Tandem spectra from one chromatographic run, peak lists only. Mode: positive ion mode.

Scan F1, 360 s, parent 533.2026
> 105.0333;12
> 163.0753;20
> 179.0016;3
> 197.0120;5
> 215.0233;6
> 301.1095;5
> 362.1281;100
> 363.1308;13
> 399.1124;11
> 503.1371;20
> 504.1405;6
> 521.1487;6

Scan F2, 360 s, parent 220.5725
> 77.0375;3
> 91.0564;3
> 104.9854;4
> 105.0331;100
> 106.0371;7
> 130.9985;4
> 150.9812;8
> 160.9917;10
> 163.0739;80
> 163.1146;3
> 164.0782;5
> 168.9884;3
> 173.0495;4
> 179.0016;18
> 184.0027;4
> 197.0139;30
> 199.0171;3
> 200.1939;3
> 209.0236;8
> 209.0624;45
> 210.0652;4
> 215.0232;49
> 217.0213;3
> 218.0691;22

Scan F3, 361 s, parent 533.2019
> 105.0329;10
> 163.0756;21
> 197.0128;5
> 215.0234;5
> 301.1089;5
> 362.1283;100
> 363.1321;12
> 399.1125;11
> 503.1368;17
> 504.1439;5
> 521.1478;6

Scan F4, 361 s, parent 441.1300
> 101.0714;21
> 105.0339;5
> 163.0747;100
> 164.0800;11
> 343.1511;8

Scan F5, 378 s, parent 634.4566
> 87.0470;4
> 89.0589;16
> 121.0643;4
> 122.0672;3
> 131.0871;4
> 133.0868;28
> 147.0815;4
> 165.0896;6
> 177.1118;10
> 191.1041;3
> 209.1148;4
> 210.1155;4
> 221.1385;8
> 223.1611;4
> 247.2050;15
> 276.1499;3
> 287.1460;5
> 291.2293;15
> 305.2438;4
> 319.2187;5
> 335.2521;4
> 336.2615;5
> 337.1051;100
> 338.1070;16
> 419.2264;3
> 451.2362;3
> 464.3042;3
> 472.3607;5
> 553.2966;13
> 617.4212;28
> 618.4332;10
> 631.3998;6
> 632.4050;4
> 634.4532;91

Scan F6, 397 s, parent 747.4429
> 315.0975;4
> 389.1711;7
> 445.2336;100
> 446.2373;22
> 447.2408;3

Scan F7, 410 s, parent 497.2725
> 89.0606;1
> 137.0869;1
> 141.0894;1
> 143.0915;1
> 151.0999;1
> 155.1432;1
> 169.0813;1
> 170.0500;1
> 183.1113;1
> 214.2495;1
> 272.1398;1
> 283.1785;1
> 354.0700;1
> 354.2703;1
> 361.7940;1
> 367.2014;1
> 369.1345;1
> 395.1932;1
> 402.6555;1
> 412.9145;1
> 413.3195;1
> 421.2036;1
> 423.1988;1
> 441.2127;3
> 441.3395;1
> 442.2130;1
> 443.2260;1
> 445.2812;1
> 458.3669;1
> 460.3468;1
> 470.1550;1
> 479.2957;1
> 479.3942;2
> 495.3064;1
> 495.3452;1
> 497.2729;100

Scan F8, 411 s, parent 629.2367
> 87.0802;2
> 89.0595;2
> 113.1309;2
> 133.0834;3
> 134.0915;3
> 146.0716;2
> 147.0818;2
> 149.0607;2
> 153.0775;2
> 188.0712;3
> 239.1631;2
> 261.1098;18
> 262.1078;2
> 311.2567;3
> 313.6754;2
> 325.1659;3
> 325.1984;9
> 325.2773;2
> 337.1058;6
> 338.1139;6
> 349.2750;2
> 409.1279;15
> 410.1297;3
> 413.3139;3
> 415.2487;2
> 446.9499;2
> 507.1968;8
> 508.2065;3
> 560.5171;2
> 611.4667;4
> 611.4860;5
> 625.4449;2
> 626.3812;2
> 626.4753;2
> 627.4152;3
> 629.2350;100

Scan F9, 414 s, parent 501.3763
> 115.0813;1
> 117.0944;1
> 133.0853;2
> 135.1149;1
> 167.0674;1
> 175.1353;2
> 177.1025;1
> 181.0983;1
> 213.1932;1
> 225.0497;1
> 318.2137;1
> 389.2024;1
> 446.8542;1
> 457.3033;1
> 483.3565;1
> 484.3611;1
> 487.3520;1
> 498.3141;2
> 499.3764;33
> 501.3770;100

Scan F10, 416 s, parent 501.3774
> 87.0799;1
> 93.0712;1
> 99.1204;1
> 100.0859;1
> 101.1023;1
> 116.0795;1
> 117.0930;1
> 164.2146;1
> 165.0205;1
> 166.1267;1
> 167.1141;1
> 179.1510;1
> 182.2143;1
> 204.1304;1
> 208.1003;1
> 227.0944;1
> 231.0670;1
> 232.1236;1
> 279.9096;1
> 286.2038;1
> 290.1663;1
> 293.2024;1
> 299.1503;1
> 393.7619;1
> 404.9794;1
> 407.2219;1
> 425.3419;1
> 458.1891;1
> 498.2808;1
> 498.3699;2
> 499.2633;1
> 499.3309;3
> 499.3755;11
> 499.7059;1
> 499.8108;1
> 501.3756;100

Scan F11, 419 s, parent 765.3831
> 121.0997;3
> 337.1037;34
> 338.0805;3
> 338.1141;4
> 365.1385;3
> 449.2474;3
> 451.2668;100
> 452.2711;25
> 453.2717;6
> 763.4866;4

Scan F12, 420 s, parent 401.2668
> 98.1040;1
> 119.1046;1
> 125.1373;2
> 147.1160;1
> 157.0165;1
> 163.0739;1
> 163.1460;1
> 165.1565;1
> 167.1393;1
> 174.0901;1
> 177.1348;1
> 190.1256;1
> 199.0659;1
> 205.1667;1
> 229.0449;1
> 229.1911;1
> 243.1832;1
> 251.2322;1
> 287.2645;1
> 288.2001;1
> 311.2985;2
> 312.2969;1
> 314.7715;1
> 336.2966;1
> 341.2454;2
> 344.9618;1
> 355.3279;1
> 359.2995;1
> 362.8363;1
> 370.2628;1
> 383.3179;1
> 399.1142;1
> 399.2350;5
> 399.3081;18
> 399.4874;1
> 401.2661;100

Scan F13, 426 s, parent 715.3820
> 337.1050;100
> 338.1075;16
> 401.2647;11

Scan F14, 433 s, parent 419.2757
> 81.0337;7
> 127.1520;7
> 147.1121;5
> 149.1270;9
> 151.0950;8
> 175.1505;5
> 195.1202;5
> 197.0761;5
> 202.9195;4
> 207.1425;9
> 209.0210;6
> 229.1938;5
> 239.1534;6
> 249.1487;7
> 257.2273;6
> 260.1302;5
> 273.2011;5
> 273.2377;7
> 279.2090;6
> 307.1019;9
> 308.1091;6
> 311.3162;4
> 319.1713;5
> 333.3023;7
> 336.1775;7
> 337.2062;21
> 341.7072;4
> 363.1777;4
> 364.1675;5
> 381.3083;6
> 389.0572;5
> 400.2864;7
> 416.9771;6
> 417.2372;10
> 417.2968;100
> 419.2778;86

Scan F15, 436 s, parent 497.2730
> 83.0439;2
> 97.1028;2
> 137.1013;3
> 153.0837;1
> 155.0098;3
> 157.0128;2
> 175.1110;1
> 177.1639;3
> 219.1761;1
> 229.9346;1
> 232.1458;2
> 275.1993;2
> 276.1794;2
> 278.0437;1
> 282.2803;2
> 283.1747;1
> 295.2238;3
> 329.0913;2
> 339.3028;1
> 369.2913;2
> 385.0236;2
> 385.1495;9
> 386.3802;1
> 430.3365;2
> 441.1462;2
> 441.2101;14
> 441.3452;2
> 442.2105;7
> 462.3545;2
> 479.3514;4
> 482.3594;2
> 494.5123;2
> 495.2599;6
> 495.3302;8
> 495.5689;4
> 497.2725;100

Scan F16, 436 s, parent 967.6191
> 87.0432;6
> 87.0703;3
> 96.0910;3
> 135.0112;3
> 185.1223;4
> 206.9474;3
> 221.1351;3
> 235.1543;4
> 251.0480;3
> 264.2688;3
> 302.1819;3
> 359.1396;3
> 378.2276;3
> 401.2404;3
> 406.3203;4
> 497.2735;3
> 498.3019;3
> 499.3741;7
> 501.3547;3
> 556.4207;4
> 585.3417;3
> 591.3228;7
> 593.3389;3
> 614.2102;3
> 723.3258;4
> 791.3738;3
> 845.9097;4
> 847.4266;3
> 875.6118;3
> 876.2322;3
> 921.6196;9
> 948.3746;3
> 952.9727;3
> 963.6513;8
> 965.6212;4
> 967.6174;100

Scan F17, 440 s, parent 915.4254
> 259.0336;4
> 315.0962;8
> 527.2392;3
> 545.2538;3
> 601.3120;100
> 602.3145;27
> 603.3181;7

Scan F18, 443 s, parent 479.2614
> 81.0704;9
> 93.0717;10
> 97.1028;5
> 107.0787;5
> 109.1025;5
> 121.0682;5
> 123.1189;11
> 131.0890;7
> 144.0754;5
> 149.1268;9
> 150.1319;5
> 159.1134;5
> 163.0758;5
> 167.0686;5
> 175.1507;6
> 180.9965;6
> 203.1780;6
> 212.1551;6
> 217.1869;12
> 219.1752;6
> 271.2422;8
> 345.2523;9
> 352.7790;7
> 355.2064;6
> 368.1442;5
> 424.1981;6
> 439.2300;5
> 440.2905;6
> 441.3709;8
> 443.3431;5
> 459.3247;5
> 459.3842;13
> 465.3480;5
> 476.3248;7
> 477.3223;11
> 479.2654;100

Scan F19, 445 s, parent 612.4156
> 117.0945;5
> 149.0670;4
> 151.1170;2
> 173.1321;3
> 175.1339;2
> 179.0693;3
> 180.9963;3
> 186.1250;5
> 215.1418;5
> 222.1465;3
> 233.1759;3
> 235.1568;2
> 244.1714;4
> 269.1356;4
> 273.1842;3
> 295.1867;3
> 302.2134;3
> 302.7015;3
> 315.1064;4
> 317.1685;3
> 331.2285;5
> 349.3231;3
> 365.1340;3
> 407.9125;4
> 590.8613;2
> 595.3146;4
> 601.9289;6
> 609.4043;3
> 609.4756;3
> 609.8718;3
> 609.9256;10
> 610.4149;4
> 610.4473;7
> 612.4149;100

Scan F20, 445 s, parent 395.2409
> 81.0687;5
> 83.0826;8
> 89.0549;5
> 95.0841;5
> 97.1030;8
> 109.0998;13
> 125.1317;7
> 131.0865;18
> 133.0975;8
> 145.1001;5
> 149.1220;7
> 151.0131;9
> 159.1182;5
> 199.1499;6
> 200.0872;7
> 207.2108;7
> 215.1843;12
> 220.9089;6
> 239.0614;6
> 245.1806;10
> 253.2124;8
> 262.2624;10
> 265.1081;7
> 278.2148;6
> 300.2695;6
> 307.2305;7
> 322.3302;9
> 335.1837;6
> 337.0962;12
> 338.0994;13
> 352.0718;7
> 377.2505;8
> 393.2250;13
> 393.3103;7
> 393.3551;7
> 395.2378;100

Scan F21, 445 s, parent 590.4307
> 87.0449;22
> 115.0763;15
> 117.0179;12
> 117.0908;100
> 137.1025;11
> 143.0316;12
> 145.0359;11
> 146.1077;14
> 151.0132;12
> 157.1193;16
> 160.1234;11
> 166.1270;37
> 175.1320;64
> 195.1502;12
> 204.1552;23
> 221.0769;19
> 227.0962;11
> 231.1606;11
> 233.1714;60
> 267.0877;11
> 309.2247;11
> 323.1501;15
> 335.2834;11
> 337.1032;15
> 379.2127;11
> 397.2168;41
> 407.2971;14
> 431.1957;12
> 460.2236;19
> 460.8235;11
> 461.2449;14
> 533.2798;25
> 534.2717;20
> 587.3544;15
> 587.4058;35
> 588.4103;13

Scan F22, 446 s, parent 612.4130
> 152.9914;4
> 180.9884;5
> 186.1263;6
> 215.1460;14
> 233.1725;3
> 255.1519;3
> 267.1692;3
> 273.1904;4
> 291.0049;3
> 315.0944;3
> 317.1728;4
> 331.2234;6
> 353.0614;3
> 378.1526;3
> 389.2446;3
> 390.7884;3
> 443.1868;4
> 446.2851;3
> 521.2632;5
> 561.8658;3
> 565.3553;3
> 595.3216;7
> 596.3374;3
> 599.4200;5
> 602.8734;3
> 608.8795;4
> 609.4034;7
> 609.9410;6
> 610.3017;4
> 610.4368;7
> 612.4178;100

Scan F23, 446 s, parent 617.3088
> 117.0564;2
> 179.0665;5
> 233.1707;2
> 259.0415;5
> 269.1329;4
> 270.1421;3
> 275.0328;2
> 286.8408;2
> 291.9117;2
> 293.2138;2
> 301.7022;2
> 315.0977;9
> 331.0953;5
> 333.0960;2
> 339.2426;2
> 383.2538;2
> 387.2449;2
> 389.1661;4
> 389.2415;3
> 401.2884;5
> 412.3210;2
> 440.8322;2
> 481.2470;2
> 515.2399;2
> 543.2235;2
> 561.2442;3
> 582.8436;2
> 595.7794;2
> 599.4377;2
> 609.2275;2
> 613.4175;5
> 613.9180;6
> 614.4553;3
> 615.3571;3
> 615.4268;9
> 617.3058;100

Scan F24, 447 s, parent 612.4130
> 101.0695;2
> 115.0785;6
> 117.0915;6
> 157.1036;2
> 180.9936;4
> 181.1316;3
> 186.0958;2
> 209.0589;3
> 215.1498;7
> 217.8398;2
> 220.9834;3
> 233.1753;4
> 244.1756;2
> 273.1862;4
> 295.2297;3
> 309.2171;2
> 331.2180;2
> 339.2452;2
> 341.6851;2
> 447.3046;7
> 485.4098;2
> 521.7097;2
> 595.3271;6
> 596.3287;4
> 601.3955;2
> 601.9131;5
> 604.3792;2
> 606.0895;2
> 609.2267;3
> 609.3276;13
> 609.9205;4
> 610.3326;5
> 610.4366;4
> 612.4164;100

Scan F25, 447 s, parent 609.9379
> 81.0302;32
> 99.0825;41
> 102.0984;28
> 117.0889;86
> 133.0846;31
> 139.0754;29
> 157.1016;28
> 163.0556;42
> 167.1202;27
> 175.1314;79
> 186.1219;53
> 209.0525;54
> 215.1455;96
> 233.1651;33
> 265.1194;46
> 291.2082;31
> 292.2173;24
> 295.1204;32
> 361.1862;25
> 389.1307;31
> 417.1449;26
> 418.2888;24
> 430.7174;24
> 503.3098;24
> 544.2946;30
> 560.7200;24
> 562.0969;29
> 563.3795;29
> 595.3257;36
> 601.4194;45
> 601.9391;41
> 607.4195;52
> 607.4651;33
> 608.3665;100
> 608.4247;57
> 609.9305;69

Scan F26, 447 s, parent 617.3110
> 117.0957;3
> 125.0731;3
> 169.0223;3
> 177.0248;3
> 179.0716;6
> 179.1897;3
> 199.1457;3
> 210.1266;3
> 212.9094;3
> 223.2589;3
> 235.1606;3
> 259.0395;3
> 269.1398;7
> 270.1412;4
> 275.0287;5
> 279.2363;3
> 289.0085;3
> 315.1052;8
> 317.1725;3
> 333.1163;3
> 337.2534;3
> 389.1728;5
> 401.2818;4
> 436.1934;3
> 487.1786;3
> 543.2315;7
> 574.4100;4
> 599.4189;6
> 599.4594;3
> 600.4325;3
> 611.7017;4
> 613.9216;14
> 614.4139;11
> 615.4001;11
> 615.4468;6
> 617.3069;100

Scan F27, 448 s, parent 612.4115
> 81.0352;3
> 117.0927;5
> 124.0881;2
> 149.0973;3
> 163.0531;4
> 164.0600;3
> 167.0757;3
> 173.0701;5
> 175.1338;4
> 177.1126;3
> 181.0590;2
> 186.1230;11
> 193.1550;3
> 209.0604;7
> 215.1446;4
> 221.1882;3
> 265.1208;4
> 269.1356;5
> 269.2143;2
> 273.1937;3
> 282.8924;2
> 315.0990;7
> 390.2556;3
> 400.2045;3
> 404.2962;3
> 437.3890;3
> 505.3234;4
> 595.3315;4
> 603.1758;2
> 609.3419;9
> 609.3873;6
> 609.9508;4
> 610.3577;7
> 610.4249;5
> 610.8414;4
> 612.4155;100

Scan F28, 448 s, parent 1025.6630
> 87.0433;16
> 136.8432;4
> 159.1146;4
> 173.1216;3
> 256.1296;4
> 265.0777;4
> 310.6700;4
> 338.3258;4
> 353.1684;3
> 470.3413;3
> 501.4039;4
> 507.3684;4
> 541.2834;3
> 549.7642;4
> 566.3364;3
> 623.3435;3
> 643.3941;4
> 674.3929;3
> 725.5339;3
> 841.6688;4
> 845.6076;4
> 855.0918;4
> 870.4235;5
> 890.6796;4
> 930.0067;4
> 946.1422;4
> 964.4526;3
> 967.6838;3
> 979.6641;7
> 980.6483;9
> 1021.7068;8
> 1022.6918;5
> 1022.7737;4
> 1023.6244;3
> 1023.6772;4
> 1025.6593;100

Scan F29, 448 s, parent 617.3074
> 85.1032;4
> 114.1350;3
> 167.0662;3
> 179.0681;10
> 195.0637;6
> 210.1266;4
> 233.1189;4
> 236.2035;4
> 259.0334;7
> 261.0988;3
> 269.1362;12
> 270.1413;8
> 275.0304;5
> 311.9712;4
> 315.0947;8
> 316.0999;5
> 317.1880;4
> 323.1178;3
> 331.0965;6
> 333.1121;5
> 389.1709;11
> 401.2878;3
> 481.2563;5
> 487.1704;3
> 493.9780;3
> 515.2512;7
> 543.2343;4
> 547.3015;3
> 561.2334;4
> 599.4216;4
> 613.4214;4
> 613.9120;11
> 614.4451;5
> 615.3620;4
> 615.4474;13
> 617.3078;100

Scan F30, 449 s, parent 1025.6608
> 87.0454;3
> 99.0758;3
> 152.0657;4
> 153.0869;4
> 175.0946;5
> 189.0418;3
> 219.1395;4
> 224.1778;5
> 256.1233;6
> 261.1696;4
> 353.9442;4
> 354.9665;4
> 395.3613;3
> 429.2735;3
> 449.2469;4
> 477.3402;3
> 492.9161;4
> 499.3805;6
> 504.3336;4
> 551.3158;23
> 552.3099;6
> 575.1834;4
> 617.6273;4
> 630.7609;4
> 697.1343;3
> 730.3343;5
> 732.0845;3
> 806.8715;4
> 822.7632;4
> 979.5670;3
> 979.6884;6
> 980.6541;3
> 1021.7184;18
> 1022.6908;7
> 1023.7322;4
> 1025.6610;100

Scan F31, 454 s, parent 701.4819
> 117.0783;1
> 163.0785;1
> 175.1335;1
> 175.1878;1
> 184.0751;2
> 209.1459;1
> 238.1857;1
> 247.2044;1
> 277.2125;1
> 291.2119;1
> 309.2760;1
> 310.2865;2
> 311.2885;1
> 322.2470;1
> 329.3205;1
> 337.1059;1
> 365.1432;1
> 368.1791;1
> 419.2501;1
> 425.3037;1
> 514.2828;1
> 547.3354;1
> 683.5107;1
> 687.4483;1
> 687.5059;1
> 697.6528;1
> 697.9111;1
> 698.5250;2
> 699.4641;1
> 699.5239;1
> 701.4828;100

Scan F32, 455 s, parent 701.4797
> 85.0233;2
> 117.0913;3
> 125.0969;2
> 130.0483;3
> 137.1078;4
> 159.0774;2
> 173.0561;2
> 183.1770;2
> 184.0730;3
> 185.0625;3
> 229.0307;2
> 231.1641;3
> 257.2122;4
> 266.1190;3
> 271.1715;2
> 272.1028;3
> 289.2097;2
> 309.2853;3
> 323.0952;2
> 337.0964;2
> 364.2005;2
> 365.1352;5
> 419.2210;3
> 444.3366;3
> 482.3699;4
> 531.3788;2
> 533.3561;3
> 564.1016;4
> 604.3549;3
> 637.4944;2
> 687.4710;3
> 696.4560;3
> 697.4349;2
> 698.4715;3
> 699.4736;4
> 701.4816;100

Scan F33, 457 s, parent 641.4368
> 115.0755;3
> 117.0935;8
> 149.1382;2
> 157.0168;2
> 161.1381;2
> 186.1251;4
> 191.7897;2
> 233.1719;3
> 234.1751;2
> 244.1696;4
> 283.1847;2
> 291.2141;3
> 325.2010;15
> 337.1009;14
> 338.1105;5
> 445.2941;2
> 487.3613;2
> 529.3784;2
> 621.4124;2
> 630.4401;4
> 630.9446;4
> 634.2261;2
> 638.3671;2
> 638.9526;8
> 639.4183;2
> 639.4604;13
> 641.4359;100

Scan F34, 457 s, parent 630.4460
> 81.0305;14
> 115.0749;10
> 115.9614;7
> 117.0909;100
> 126.1013;7
> 166.1265;8
> 175.1321;24
> 186.1255;41
> 215.1461;40
> 233.1729;13
> 242.1923;11
> 249.1865;7
> 273.1851;26
> 291.2185;12
> 325.1985;23
> 339.2542;8
> 447.2953;13
> 487.3462;9
> 499.1839;9
> 545.3687;12
> 563.2139;7
> 563.3828;9
> 611.4114;7
> 619.3309;9
> 619.3981;19
> 620.4000;12
> 620.9039;10
> 627.4479;21
> 628.4399;16

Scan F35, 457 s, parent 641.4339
> 75.0451;2
> 99.0803;2
> 103.0751;2
> 117.0905;9
> 157.1234;4
> 175.1312;7
> 186.1309;2
> 215.1467;4
> 227.0988;2
> 274.1829;2
> 284.2675;3
> 302.2173;4
> 325.2011;17
> 337.1026;14
> 338.1101;4
> 342.1938;2
> 447.2682;2
> 487.3687;3
> 563.3823;2
> 621.4158;3
> 630.9572;3
> 638.8582;2
> 638.9685;5
> 639.3166;2
> 639.3696;5
> 639.4692;7
> 641.4374;100

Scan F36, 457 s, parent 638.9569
> 89.0582;22
> 101.0953;22
> 117.0900;54
> 121.0605;16
> 133.0872;21
> 143.1049;15
> 157.1166;19
> 175.1302;29
> 186.1238;25
> 202.0295;14
> 213.1039;15
> 214.0019;17
> 215.1476;40
> 244.1623;18
> 264.1837;17
> 325.2054;80
> 326.2053;22
> 331.7371;27
> 337.1006;100
> 357.7686;14
> 447.3009;24
> 457.3230;14
> 463.2552;16
> 503.3139;16
> 505.3407;15
> 630.9328;20
> 635.4984;39
> 636.3979;24
> 637.3407;31
> 637.4261;37
> 638.9532;37

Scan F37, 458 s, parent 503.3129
> 137.1335;2
> 140.1132;2
> 158.0401;2
> 161.0324;3
> 168.9648;2
> 177.0271;9
> 186.9809;4
> 237.1488;2
> 242.0292;2
> 243.0366;5
> 245.1327;5
> 271.1006;2
> 309.2718;5
> 311.2859;2
> 313.2711;4
> 315.1301;3
> 317.1093;4
> 357.2348;2
> 360.3212;3
> 365.0992;2
> 373.1780;16
> 374.1784;2
> 429.2402;15
> 429.3261;2
> 430.2448;3
> 433.2216;3
> 455.3099;2
> 483.3428;3
> 483.3707;6
> 500.3175;3
> 500.3821;8
> 501.2996;9
> 501.3407;7
> 501.3611;7
> 501.4089;2
> 503.3101;100

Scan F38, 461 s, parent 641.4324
> 83.0886;3
> 101.0905;3
> 125.0024;5
> 127.1091;3
> 157.1071;8
> 157.1350;5
> 167.1460;4
> 170.1220;3
> 175.1446;6
> 176.1367;3
> 186.1226;13
> 215.1454;6
> 221.0012;4
> 227.9523;3
> 233.1658;3
> 234.0773;3
> 239.1016;3
> 273.1788;3
> 283.2720;5
> 298.2854;4
> 302.2154;3
> 313.1980;4
> 325.2000;24
> 337.1068;11
> 397.2453;3
> 430.2820;6
> 445.2781;3
> 488.3580;4
> 505.3357;3
> 631.4703;3
> 634.1348;3
> 637.9761;4
> 638.3743;5
> 638.9530;10
> 639.4587;11
> 641.4348;100

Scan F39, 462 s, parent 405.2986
> 83.0089;5
> 85.0999;4
> 109.1030;10
> 115.0548;6
> 123.0764;7
> 137.1306;7
> 149.0609;5
> 159.1183;10
> 164.9935;5
> 165.1205;5
> 167.1099;9
> 172.9880;5
> 174.1055;8
> 187.1512;7
> 195.1181;8
> 240.2681;5
> 276.8563;4
> 294.1485;4
> 339.2177;5
> 349.2907;4
> 365.2635;4
> 366.1439;4
> 371.3286;6
> 385.3319;4
> 387.3322;4
> 391.3403;4
> 403.3358;11
> 405.2971;100

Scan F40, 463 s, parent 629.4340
> 81.0297;39
> 99.1190;29
> 101.0717;86
> 109.1049;21
> 115.0746;63
> 117.0967;34
> 133.1070;20
> 156.0973;36
> 159.0044;20
> 186.1207;31
> 241.1823;21
> 242.9596;19
> 243.1600;29
> 243.1808;25
> 251.1906;26
> 298.1765;21
> 325.2054;19
> 336.2400;23
> 367.1042;23
> 375.2462;28
> 383.2847;23
> 389.2480;27
> 425.3729;25
> 442.3362;19
> 443.3860;25
> 455.1624;33
> 471.3279;22
> 533.3695;38
> 603.4138;21
> 619.3985;100
> 619.8937;91
> 620.4088;27
> 626.3473;22
> 627.4504;59
> 627.8360;40
> 629.4380;26

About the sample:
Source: Homo sapiens
Instrument: maXis
Study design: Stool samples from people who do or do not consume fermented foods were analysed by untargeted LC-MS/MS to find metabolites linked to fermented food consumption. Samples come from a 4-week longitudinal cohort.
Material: feces
Project: Danone fermentation study
Accession: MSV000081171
